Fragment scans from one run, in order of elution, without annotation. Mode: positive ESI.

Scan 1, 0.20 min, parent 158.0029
55.935 [17%] 70.942 [5%] 72.938 [4%] 78.998 [11%] 84.045 [3%] 88.953 [2%] 88.969 [2%] 90.948 [3%] 97.008 [41%] 106.992 [26%] 111.969 [6%] 112.076 [4%] 112.112 [5%] 125.003 [100%] 125.961 [3%] 128.951 [8%] 129.979 [4%] 130.065 [3%] 135.945 [5%] 146.961 [10%] 153.956 [6%]

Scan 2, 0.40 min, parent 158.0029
53.039 [2%] 55.935 [16%] 70.942 [4%] 72.938 [4%] 78.998 [11%] 84.045 [2%] 88.953 [2%] 90.948 [3%] 97.008 [41%] 106.992 [25%] 111.969 [7%] 112.076 [4%] 112.112 [4%] 125.003 [100%] 125.961 [3%] 128.951 [9%] 129.979 [5%] 130.065 [3%] 135.945 [5%] 146.961 [11%] 153.956 [6%]

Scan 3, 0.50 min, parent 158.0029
55.935 [15%] 70.942 [4%] 72.938 [4%] 78.998 [11%] 84.045 [4%] 88.953 [2%] 88.969 [2%] 90.948 [3%] 97.008 [37%] 106.992 [25%] 111.969 [7%] 112.076 [5%] 112.112 [3%] 125.003 [100%] 125.961 [3%] 128.951 [8%] 129.979 [5%] 135.945 [4%] 146.961 [10%] 153.956 [6%]

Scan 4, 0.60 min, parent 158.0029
55.935 [14%] 70.066 [2%] 70.942 [4%] 72.938 [4%] 78.998 [10%] 84.045 [3%] 88.953 [2%] 90.948 [3%] 97.008 [40%] 106.992 [24%] 111.969 [7%] 112.076 [5%] 112.112 [3%] 125.003 [100%] 125.961 [3%] 128.951 [7%] 129.979 [5%] 135.945 [4%] 146.961 [10%] 153.956 [5%]

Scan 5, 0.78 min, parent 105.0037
68.983 [30%] 86.993 [56%] 105.004 [100%]

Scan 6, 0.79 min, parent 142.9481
68.958 [4%] 77.085 [4%] 82.945 [100%] 96.951 [5%] 124.938 [35%] 126.856 [4%] 127.845 [5%] 136.883 [4%] 142.948 [27%]

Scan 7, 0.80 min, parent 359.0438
62.983 [10%] 80.948 [2%] 96.922 [29%] 106.951 [1%] 112.896 [5%] 114.893 [4%] 132.003 [8%] 134.019 [2%] 138.053 [2%] 146.019 [4%] 160.035 [1%] 175.046 [1%] 189.061 [1%] 191.040 [3%] 199.990 [9%] 204.024 [6%] 222.868 [2%] 226.006 [2%] 232.896 [12%] 243.033 [2%] 255.032 [4%] 257.048 [3%] 269.048 [23%] 271.063 [1%] 287.059 [4%] 301.038 [7%] 315.054 [2%] 359.043 [100%]

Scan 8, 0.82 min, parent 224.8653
62.982 [5%] 80.948 [2%] 96.922 [15%] 98.919 [18%] 104.993 [100%] 116.992 [15%] 135.003 [10%] 165.013 [5%]

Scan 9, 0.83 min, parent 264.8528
56.966 [3%] 80.948 [26%] 84.960 [14%] 98.976 [100%] 116.986 [45%] 134.996 [11%] 144.981 [30%] 158.996 [48%] 162.991 [37%] 177.007 [42%] 181.002 [3%] 191.040 [3%] 205.002 [22%] 207.014 [12%] 219.018 [5%] 223.012 [13%]

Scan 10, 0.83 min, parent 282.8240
57.071 [4%] 73.029 [7%] 80.948 [16%] 82.945 [4%] 84.960 [15%] 85.029 [4%] 96.922 [56%] 98.919 [31%] 98.976 [100%] 104.993 [15%] 116.986 [44%] 134.996 [12%] 143.019 [4%] 144.981 [33%] 158.996 [53%] 162.951 [6%] 162.991 [40%] 164.930 [9%] 177.007 [55%] 181.002 [3%] 183.050 [8%] 192.055 [12%] 205.002 [36%] 207.014 [4%] 214.836 [3%] 219.017 [10%] 223.012 [20%] 265.023 [66%]

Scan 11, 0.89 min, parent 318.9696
80.948 [88%] 138.906 [23%] 164.930 [2%] 203.052 [100%]

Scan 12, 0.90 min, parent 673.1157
62.983 [6%] 132.003 [8%] 138.052 [2%] 146.019 [3%] 171.996 [1%] 175.045 [3%] 178.009 [2%] 182.042 [2%] 189.061 [1%] 199.990 [12%] 203.077 [4%] 204.024 [8%] 217.056 [2%] 221.088 [2%] 233.050 [2%] 247.067 [2%] 255.032 [6%] 257.075 [1%] 269.048 [4%] 279.056 [5%] 315.080 [36%] 323.020 [4%] 337.062 [52%] 353.033 [1%] 359.043 [3%] 381.025 [36%] 565.025 [1%] 673.115 [100%]

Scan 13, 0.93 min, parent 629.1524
132.003 [9%] 138.053 [3%] 146.019 [3%] 175.045 [4%] 178.009 [3%] 203.077 [6%] 204.024 [12%] 221.088 [2%] 233.051 [3%] 247.067 [3%] 279.056 [8%] 315.079 [13%] 337.062 [100%] 629.152 [60%]

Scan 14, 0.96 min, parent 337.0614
61.975 [1%] 62.983 [3%] 70.066 [1%] 72.081 [2%] 96.950 [1%] 103.985 [1%] 116.072 [1%] 132.003 [11%] 138.052 [3%] 146.019 [4%] 160.034 [1%] 164.029 [3%] 175.045 [4%] 178.009 [3%] 182.043 [1%] 189.061 [1%] 203.077 [5%] 204.024 [13%] 217.056 [2%] 221.050 [1%] 221.087 [2%] 233.051 [3%] 247.066 [2%] 261.046 [2%] 265.064 [1%] 279.056 [8%] 317.770 [1%] 337.061 [100%]

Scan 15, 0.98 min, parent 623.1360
56.966 [18%] 72.960 [2%] 84.960 [1%] 125.107 [3%] 142.018 [4%] 144.033 [3%] 156.033 [1%] 164.023 [4%] 172.028 [2%] 181.065 [2%] 182.033 [2%] 183.044 [1%] 197.060 [2%] 199.075 [6%] 200.023 [2%] 201.054 [3%] 213.055 [2%] 217.086 [3%] 225.054 [17%] 231.065 [2%] 243.065 [21%] 251.034 [1%] 261.076 [5%] 269.044 [9%] 287.055 [39%] 305.065 [20%] 331.047 [43%] 623.135 [100%]

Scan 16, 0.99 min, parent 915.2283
56.966 [10%] 125.107 [2%] 142.018 [2%] 164.023 [3%] 199.075 [5%] 217.085 [2%] 225.054 [13%] 231.064 [2%] 243.065 [16%] 261.076 [4%] 269.044 [9%] 287.055 [31%] 305.065 [17%] 331.048 [94%] 349.056 [4%] 623.135 [100%]

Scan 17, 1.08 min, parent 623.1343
56.966 [16%] 72.960 [2%] 125.107 [4%] 142.018 [3%] 144.033 [2%] 146.012 [2%] 160.028 [2%] 164.023 [4%] 172.028 [2%] 181.065 [1%] 182.034 [1%] 197.060 [2%] 199.075 [6%] 200.023 [1%] 201.054 [3%] 213.055 [1%] 217.085 [3%] 225.054 [15%] 231.066 [3%] 243.065 [19%] 245.044 [1%] 261.076 [6%] 269.044 [8%] 287.055 [33%] 305.065 [17%] 331.046 [36%] 349.054 [2%] 623.135 [100%]

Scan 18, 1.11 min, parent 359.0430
57.071 [1%] 62.983 [11%] 71.086 [1%] 95.086 [1%] 132.003 [8%] 134.019 [1%] 138.053 [2%] 146.019 [3%] 160.034 [2%] 175.045 [1%] 178.009 [1%] 181.097 [1%] 189.061 [1%] 199.991 [8%] 204.024 [6%] 226.006 [2%] 243.033 [1%] 255.032 [4%] 257.048 [3%] 269.048 [24%] 271.063 [1%] 283.028 [1%] 287.058 [4%] 301.038 [7%] 314.135 [1%] 315.053 [1%] 341.306 [3%] 359.043 [100%]

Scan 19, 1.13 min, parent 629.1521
132.003 [8%] 138.053 [3%] 146.019 [3%] 175.045 [4%] 178.009 [3%] 203.076 [4%] 204.024 [10%] 217.056 [3%] 233.050 [3%] 247.066 [3%] 279.056 [8%] 315.080 [14%] 337.061 [100%] 629.151 [60%]

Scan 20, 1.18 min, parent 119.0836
55.055 [4%] 56.058 [14%] 72.081 [29%] 73.085 [100%]

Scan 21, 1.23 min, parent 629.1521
62.982 [2%] 132.003 [8%] 132.065 [2%] 138.052 [3%] 146.019 [3%] 175.045 [4%] 178.009 [3%] 203.077 [6%] 204.024 [11%] 217.056 [2%] 221.087 [3%] 247.066 [4%] 279.056 [9%] 293.099 [3%] 315.080 [15%] 337.061 [100%] 629.151 [66%]

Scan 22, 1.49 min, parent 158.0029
78.998 [11%] 84.045 [3%] 97.008 [43%] 106.992 [27%] 112.076 [3%] 112.112 [2%] 125.003 [100%]

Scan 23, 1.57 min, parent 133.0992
69.071 [3%] 70.074 [12%] 86.097 [25%] 87.100 [100%]

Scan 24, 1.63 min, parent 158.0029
55.935 [3%] 70.066 [2%] 78.998 [11%] 84.045 [3%] 86.097 [3%] 97.008 [40%] 106.992 [24%] 111.968 [2%] 112.076 [5%] 112.112 [10%] 125.003 [100%]

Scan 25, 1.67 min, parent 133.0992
69.071 [4%] 70.074 [11%] 86.097 [22%] 87.100 [100%]

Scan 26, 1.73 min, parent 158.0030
55.935 [3%] 78.998 [10%] 84.045 [3%] 97.008 [42%] 106.992 [26%] 111.969 [2%] 112.076 [4%] 112.112 [5%] 125.003 [100%] 146.961 [2%]

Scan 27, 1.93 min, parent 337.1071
97.008 [5%] 105.013 [2%] 116.966 [6%] 123.023 [51%] 132.003 [3%] 139.018 [3%] 141.997 [3%] 147.023 [9%] 163.018 [3%] 165.034 [64%] 165.070 [4%] 191.049 [27%] 204.024 [4%] 207.042 [4%] 233.060 [100%] 267.045 [4%] 279.057 [2%] 311.035 [7%]

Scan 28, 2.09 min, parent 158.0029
55.935 [5%] 70.942 [3%] 78.998 [11%] 84.045 [3%] 97.008 [44%] 106.992 [24%] 111.968 [3%] 112.076 [4%] 112.112 [5%] 125.003 [100%] 128.951 [3%] 129.979 [3%] 146.962 [3%] 153.956 [2%]

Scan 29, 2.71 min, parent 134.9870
55.935 [14%] 60.987 [3%] 72.938 [7%] 78.998 [13%] 79.055 [5%] 89.940 [2%] 90.948 [6%] 93.070 [4%] 97.008 [100%] 106.993 [4%] 107.050 [7%] 107.086 [3%] 107.951 [3%] 125.003 [28%] 125.961 [5%]

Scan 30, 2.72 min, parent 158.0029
55.935 [7%] 70.942 [3%] 78.998 [10%] 84.045 [4%] 97.008 [38%] 106.992 [24%] 111.969 [4%] 112.076 [5%] 112.112 [4%] 125.003 [100%] 128.951 [3%] 129.979 [4%] 130.065 [2%] 141.000 [2%] 146.961 [4%] 153.956 [3%]

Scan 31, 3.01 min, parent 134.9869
55.935 [14%] 60.987 [2%] 71.930 [2%] 72.938 [7%] 78.998 [13%] 79.055 [5%] 90.948 [6%] 93.070 [4%] 97.008 [100%] 106.993 [5%] 107.049 [6%] 107.086 [3%] 107.951 [3%] 108.958 [2%] 125.003 [28%] 125.961 [5%]

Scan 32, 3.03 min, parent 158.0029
55.935 [11%] 70.066 [2%] 70.943 [3%] 72.938 [2%] 78.998 [10%] 84.045 [4%] 90.948 [2%] 95.050 [2%] 97.008 [40%] 106.992 [24%] 111.968 [5%] 112.076 [7%] 112.113 [4%] 125.003 [100%] 125.961 [2%] 128.951 [5%] 129.979 [3%] 130.065 [3%] 135.946 [3%] 140.071 [2%] 146.961 [7%] 153.956 [5%]

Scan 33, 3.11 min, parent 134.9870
55.935 [18%] 60.987 [3%] 72.938 [7%] 78.998 [12%] 79.055 [4%] 90.948 [6%] 93.070 [3%] 97.008 [100%] 106.992 [5%] 107.050 [6%] 107.086 [2%] 125.003 [25%] 125.961 [6%]

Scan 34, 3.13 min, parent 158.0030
55.935 [9%] 70.066 [3%] 70.943 [3%] 72.938 [3%] 78.998 [11%] 84.045 [4%] 95.049 [2%] 97.008 [44%] 106.992 [24%] 111.969 [6%] 112.076 [6%] 112.112 [4%] 125.003 [100%] 128.951 [4%] 129.979 [4%] 130.065 [2%] 135.945 [2%] 140.070 [2%] 146.961 [6%] 153.956 [4%] 158.003 [2%]

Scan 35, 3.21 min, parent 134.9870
55.935 [17%] 72.938 [8%] 78.998 [11%] 79.055 [3%] 90.948 [6%] 93.070 [4%] 97.008 [100%] 106.992 [6%] 107.050 [6%] 107.086 [2%] 107.951 [2%] 125.003 [27%] 125.961 [6%]

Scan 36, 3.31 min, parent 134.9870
55.935 [17%] 60.987 [3%] 71.930 [2%] 72.938 [7%] 78.998 [12%] 79.055 [5%] 89.940 [2%] 90.948 [8%] 93.070 [4%] 97.008 [100%] 106.992 [6%] 107.050 [6%] 107.086 [3%] 107.951 [3%] 108.959 [3%] 125.003 [29%] 125.961 [5%]

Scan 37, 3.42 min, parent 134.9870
55.935 [17%] 60.987 [3%] 72.938 [9%] 78.998 [12%] 79.055 [3%] 89.940 [2%] 90.948 [6%] 93.070 [2%] 97.008 [100%] 106.992 [7%] 107.050 [4%] 107.086 [4%] 107.951 [2%] 108.959 [3%] 125.003 [27%] 125.961 [6%]

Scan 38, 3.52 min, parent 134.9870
55.935 [18%] 60.987 [3%] 71.930 [2%] 72.938 [8%] 78.998 [11%] 79.055 [5%] 90.948 [7%] 93.070 [3%] 97.008 [100%] 106.992 [5%] 107.050 [6%] 107.086 [2%] 107.951 [3%] 108.959 [2%] 125.003 [28%] 125.961 [7%]

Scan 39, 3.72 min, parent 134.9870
55.935 [15%] 60.987 [3%] 71.930 [2%] 72.938 [10%] 78.998 [13%] 79.055 [4%] 89.940 [2%] 90.948 [7%] 93.070 [3%] 97.008 [100%] 106.992 [6%] 107.049 [4%] 107.086 [3%] 107.951 [3%] 108.959 [2%] 125.003 [27%] 125.961 [5%]

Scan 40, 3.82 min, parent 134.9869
55.935 [19%] 60.987 [3%] 72.938 [9%] 78.998 [13%] 79.055 [4%] 89.940 [2%] 90.948 [6%] 93.070 [3%] 97.008 [100%] 106.992 [6%] 107.050 [5%] 107.086 [2%] 107.951 [3%] 108.959 [2%] 125.003 [28%] 125.961 [6%]

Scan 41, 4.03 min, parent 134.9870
55.935 [18%] 60.987 [3%] 71.930 [3%] 72.938 [10%] 78.998 [12%] 79.055 [4%] 89.940 [2%] 90.948 [7%] 93.070 [3%] 97.008 [100%] 106.992 [6%] 107.049 [8%] 107.086 [2%] 107.951 [4%] 108.959 [3%] 125.003 [26%] 125.961 [7%]

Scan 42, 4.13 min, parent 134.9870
55.935 [17%] 72.938 [9%] 78.998 [12%] 79.055 [4%] 90.948 [7%] 93.071 [3%] 97.008 [100%] 106.992 [5%] 107.050 [5%] 107.086 [2%] 107.951 [3%] 108.959 [3%] 125.003 [27%] 125.961 [6%]

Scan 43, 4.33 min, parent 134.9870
55.935 [17%] 60.987 [3%] 72.938 [9%] 78.998 [11%] 79.055 [3%] 89.940 [2%] 90.948 [6%] 93.070 [4%] 97.008 [100%] 106.992 [5%] 107.049 [6%] 107.086 [2%] 107.951 [3%] 108.958 [3%] 125.003 [27%] 125.961 [7%]

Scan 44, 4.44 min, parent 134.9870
55.935 [19%] 60.987 [2%] 72.938 [9%] 78.998 [11%] 79.055 [4%] 89.940 [2%] 90.948 [8%] 93.070 [4%] 97.008 [100%] 106.992 [6%] 107.049 [6%] 107.086 [2%] 107.951 [3%] 108.958 [3%] 125.003 [25%] 125.961 [6%]

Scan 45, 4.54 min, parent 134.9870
55.935 [19%] 60.987 [3%] 72.938 [8%] 78.998 [14%] 79.055 [4%] 89.940 [3%] 90.948 [8%] 93.070 [3%] 97.008 [100%] 106.992 [5%] 107.050 [5%] 107.086 [2%] 107.951 [3%] 125.003 [31%] 125.961 [7%]

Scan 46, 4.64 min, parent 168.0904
103.055 [5%] 105.061 [4%] 120.081 [100%] 121.084 [26%] 122.088 [75%] 133.055 [3%] 168.092 [7%]

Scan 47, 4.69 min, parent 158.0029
55.935 [4%] 78.998 [13%] 97.008 [38%] 106.992 [27%] 112.076 [2%] 112.112 [4%] 125.003 [100%] 128.951 [2%] 148.018 [3%]

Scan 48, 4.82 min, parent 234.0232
85.029 [3%] 110.060 [36%] 152.071 [100%] 154.076 [12%] 198.076 [3%] 234.022 [17%]

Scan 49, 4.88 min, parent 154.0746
65.039 [1%] 72.938 [2%] 92.050 [2%] 94.037 [1%] 110.060 [31%] 111.064 [20%] 112.066 [36%] 113.049 [2%] 113.964 [2%] 131.974 [1%] 134.060 [1%] 136.039 [1%] 136.066 [1%] 154.076 [100%]

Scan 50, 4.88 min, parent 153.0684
93.053 [2%] 94.037 [3%] 110.060 [35%] 111.064 [100%] 112.048 [2%] 135.064 [3%]

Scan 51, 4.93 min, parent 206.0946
118.066 [5%] 119.069 [11%] 132.081 [2%] 133.084 [6%] 145.084 [13%] 146.060 [15%] 147.063 [53%] 160.095 [7%] 171.063 [5%] 188.071 [4%] 189.074 [100%]

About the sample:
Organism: Homo sapiens
Study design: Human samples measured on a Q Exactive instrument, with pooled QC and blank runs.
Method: Q Exactive
Dataset: data grenoble-08-06-2020-blabla
Repository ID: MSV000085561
